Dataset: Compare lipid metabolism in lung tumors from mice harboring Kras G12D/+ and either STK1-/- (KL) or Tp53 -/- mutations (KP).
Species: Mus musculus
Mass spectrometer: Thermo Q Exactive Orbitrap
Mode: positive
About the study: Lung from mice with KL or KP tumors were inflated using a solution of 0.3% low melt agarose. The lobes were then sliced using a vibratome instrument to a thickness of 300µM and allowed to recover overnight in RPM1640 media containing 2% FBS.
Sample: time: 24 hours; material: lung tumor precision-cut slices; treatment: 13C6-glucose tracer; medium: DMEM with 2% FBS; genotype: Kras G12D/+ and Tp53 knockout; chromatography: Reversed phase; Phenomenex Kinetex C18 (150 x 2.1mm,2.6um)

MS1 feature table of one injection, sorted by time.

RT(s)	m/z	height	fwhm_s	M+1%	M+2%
716	1488.043	8.0e5	3	122	-
716	749.553	7.4e5	5	-	-
717	1432.037	2.8e6	4	74	53
717	738.505	1.9e6	5	51	-
717	874.786	1.5e6	10	-	-
717	781.621	1.4e6	7	-	-
717	1507.092	1.2e6	2	-	-
717	842.626	1.1e6	6	72	-
717	789.546	9.2e5	10	-	-
717	1455.139	8.5e5	3	-	-
717	648.496	2.4e6	5	40	-
717	767.577	2.4e6	4	-	-
717	750.534	1.9e6	4	-	-
717	1573.102	1.3e6	3	-	-
717	861.810	1.0e6	7	-	-
717	1530.057	1.0e6	5	-	-
717	1449.071	1.0e6	10	-	-
717	1465.047	8.4e5	3	-	-
717	727.538	6.7e5	3	-	-
718	696.573	2.2e6	5	38	56
718	1618.164	1.2e6	5	159	-
718	730.572	1.1e6	9	-	-
718	882.601	1.1e6	5	-	-
718	883.604	1.0e6	5	-	-
718	833.638	9.6e5	5	-	-
718	578.514	6.9e5	4	-	-
718	701.590	6.3e5	5	-	-
718	754.574	1.7e6	7	-	-
718	817.614	8.9e5	4	-	-
718	702.592	8.0e5	5	-	-
718	699.516	7.6e5	4	-	-
719	793.592	4.7e6	6	-	-
719	1551.113	2.7e6	7	84	99
719	1548.100	2.0e6	7	-	-
719	1504.133	1.9e6	5	-	-
719	1616.161	1.2e6	4	-	-
719	1204.777	1.1e6	3	72	-
719	1559.171	1.1e6	5	-	-
720	1594.163	3.5e6	7	137	-
720	750.545	3.4e6	5	56	-
720	1528.112	2.5e6	5	-	-
720	768.589	2.5e6	7	55	-
720	830.568	2.2e6	4	49	-
720	1617.164	2.0e6	3	-	-
720	868.821	1.9e6	9	44	-
720	1574.116	1.7e6	3	95	51
720	1510.165	1.5e6	5	57	-
720	1187.750	1.4e6	6	61	-
720	860.806	1.3e6	12	-	-
720	1485.061	1.3e6	10	-	-
720	878.799	8.6e5	8	-	-
720	1538.187	8.4e5	3	-	-
720	939.812	7.3e5	3	-	-
720	817.578	6.6e5	4	-	-
720	1572.172	5.0e6	5	57	38
720	710.557	3.9e6	5	-	-
720	950.817	3.3e6	9	-	-
720	1531.146	2.4e6	6	-	-
720	1506.050	1.8e6	5	120	-
720	1577.124	1.8e6	3	72	-
720	1777.036	1.6e6	4	80	58
720	832.775	9.7e5	7	-	-
720	838.558	9.0e5	8	-	-
720	898.777	8.6e5	8	-	-
720	531.462	8.1e5	7	-	-
720	778.574	8.1e5	7	80	-
720	910.823	7.1e5	3	-	-
720	816.610	6.3e5	4	-	-
721	975.821	2.8e6	7	-	-
721	861.611	2.6e6	7	73	39
721	1533.156	2.6e6	5	63	54
721	856.775	2.4e6	8	67	25
721	522.597	2.2e6	7	51	-
721	625.519	1.9e6	6	64	-
721	1532.067	1.5e6	4	134	-
721	712.527	1.1e6	7	51	-
721	888.794	8.5e5	6	-	-
721	774.564	8.3e5	7	-	-
721	889.021	3.3e6	5	110	-
721	1265.845	2.2e6	6	71	34
721	804.574	1.5e6	8	-	-
721	909.774	1.1e6	7	-	-
721	866.590	9.1e5	7	-	-
721	936.802	7.3e5	3	-	-
721	907.825	6.6e5	6	-	-
722	920.770	5.8e6	7	58	28
722	512.197	4.1e6	6	23	-
722	867.817	3.0e6	7	-	-
722	788.520	2.8e6	5	45	-
722	971.789	2.8e6	7	-	-
722	953.827	2.7e6	8	54	33
722	815.992	2.2e6	6	106	-
722	1532.149	1.7e6	6	-	-
722	862.785	1.6e6	10	-	-
722	847.757	1.5e6	7	-	-
722	974.751	1.5e6	4	-	-
722	995.790	1.5e6	8	-	-
722	1535.078	1.4e6	4	-	-
722	1462.124	1.3e6	4	127	59
722	812.655	9.5e5	4	-	-
